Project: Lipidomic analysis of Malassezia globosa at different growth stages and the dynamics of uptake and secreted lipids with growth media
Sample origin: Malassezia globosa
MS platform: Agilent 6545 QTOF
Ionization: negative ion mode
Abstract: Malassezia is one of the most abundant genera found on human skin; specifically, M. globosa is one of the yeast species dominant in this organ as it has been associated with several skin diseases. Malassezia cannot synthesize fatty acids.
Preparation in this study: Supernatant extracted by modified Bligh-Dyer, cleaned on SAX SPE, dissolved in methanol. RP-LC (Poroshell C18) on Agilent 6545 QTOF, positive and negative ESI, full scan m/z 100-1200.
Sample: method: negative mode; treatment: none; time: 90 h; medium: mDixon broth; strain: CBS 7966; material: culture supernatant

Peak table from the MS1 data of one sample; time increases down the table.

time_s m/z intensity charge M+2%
571 245.030 1.2e3 - -
572 160.009 1.1e3 - -
572 233.029 9.1e2 - -
572 247.026 1.4e3 - -
572 284.269 9.7e2 - -
574 189.020 9.6e2 - -
574 167.836 1.1e3 - -
575 234.027 1.4e3 - -
575 221.025 1.2e3 - -
576 231.012 1.2e3 - -
576 161.004 1.0e3 - -
578 249.022 2.3e3 - -
578 113.003 1.8e3 - -
580 189.022 1.0e3 - -
580 165.041 1.1e3 - -
580 219.010 9.4e2 - -
580 132.013 1.9e3 - -
580 871.188 9.4e2 - -
581 239.060 1.1e3 - -
582 206.014 1.4e3 - -
582 177.002 1.3e3 - -
583 255.234 1.1e3 - -
583 179.016 9.3e2 - -
584 712.554 2.2e3 1 17
587 234.027 1.2e3 - -
587 156.015 1.6e3 - -
589 174.828 9.8e2 - -
589 220.028 1.3e3 - -
590 265.148 1.0e3 - -
591 190.021 1.0e3 - -
591 148.008 9.6e2 - -
592 489.313 1.1e3 - -
593 103.002 1.7e3 - -
593 235.023 1.4e3 - -
595 107.025 9.7e2 - -
595 261.040 9.9e2 - -
595 754.526 9.8e2 1 -
596 201.022 2.4e3 - -
597 104.021 1.2e3 - -
597 247.062 9.5e2 - -
599 174.829 9.3e2 - -
599 245.029 1.1e3 - -
599 202.999 9.2e2 - -
600 220.029 1.2e3 - -
600 177.002 1.1e3 - -
600 168.836 1.2e3 - -
600 176.020 1.0e3 - -
601 983.992 9.8e2 - -
601 557.460 9.2e2 - -
601 136.863 1.1e3 - -
602 190.019 1.7e3 - -
602 231.012 1.2e3 - -
603 160.009 1.0e3 - -
603 115.921 2.0e3 - -
605 125.900 1.5e3 - -
605 219.009 1.1e3 - -
605 123.902 1.9e3 - -
605 335.013 9.1e2 - -
610 159.021 1.0e3 - -
611 156.014 1.5e3 - -
611 218.031 1.4e3 - -
611 383.355 1.0e3 - -
612 233.030 1.0e3 - -
613 193.011 9.6e2 - -
613 220.027 1.1e3 - -
613 221.025 1.1e3 - -
614 104.021 9.3e2 - -
614 143.901 2.1e3 - -
614 234.026 1.2e3 - -
615 133.009 2.3e3 - -
616 173.011 1.0e3 - -
617 489.316 1.2e3 - -
618 128.998 1.3e3 - -
618 182.988 1.6e3 - -
620 104.997 1.8e3 - -
620 113.003 1.5e3 - -
620 192.015 9.7e2 - -
621 107.025 9.9e2 - -
622 489.312 1.2e3 - -
622 174.024 1.7e3 - -
622 231.013 1.4e3 - -
622 109.041 1.2e3 - -
623 701.587 1.2e3 1 -
624 139.007 1.4e3 - -
624 116.026 1.2e3 - -
624 460.316 9.1e2 - -
625 186.007 1.9e3 - -
626 136.862 1.3e3 - -
628 220.028 9.6e2 - -
628 191.016 2.0e3 - -
629 186.007 2.2e3 - -
629 177.017 1.0e3 - -
630 115.920 2.1e3 - -
630 173.011 9.1e2 - -
632 857.190 2.4e3 1 -
632 177.001 1.4e3 - -
632 559.330 1.5e3 - -
632 161.004 9.7e2 - -
632 886.204 9.8e2 1 50
632 148.008 9.1e2 - -
